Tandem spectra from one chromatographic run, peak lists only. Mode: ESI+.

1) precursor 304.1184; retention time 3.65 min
strong (>30%): 90.977 258.113 304.118
medium (5-30%): 286.203 175.192 91.983 73.108 110.996 61.007 50.897

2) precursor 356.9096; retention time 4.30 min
strong (>30%): 90.977 220.935
medium (5-30%): 288.922 341.248 231.982 334.239 185.187 91.890

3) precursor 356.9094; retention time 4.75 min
strong (>30%): 90.977 220.935
medium (5-30%): 288.922 320.251 213.253 325.788 165.162 143.175 333.788 103.904 80.006 53.962

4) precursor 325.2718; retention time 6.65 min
strong (>30%): 325.272 90.977
medium (5-30%): 80.948 91.889 158.964
weak (<5%): 322.987 311.323 184.889 65.090 131.966 75.096 71.894 58.913

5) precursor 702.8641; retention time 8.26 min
strong (>30%): 226.952 158.964 90.977
medium (5-30%): 227.955 362.928 91.891
weak (<5%): 295.970 311.977 691.375 290.051

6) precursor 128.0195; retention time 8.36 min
strong (>30%): 86.007 111.969
medium (5-30%): 112.967 85.007 118.035 100.024 95.012 88.953 77.001 128.020 116.972 84.960
weak (<5%): 118.968 59.931 82.065 98.014 87.055 86.956

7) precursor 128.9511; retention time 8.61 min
strong (>30%): 87.004 113.964
medium (5-30%): 96.009 77.999 97.008 86.007 88.953 111.969
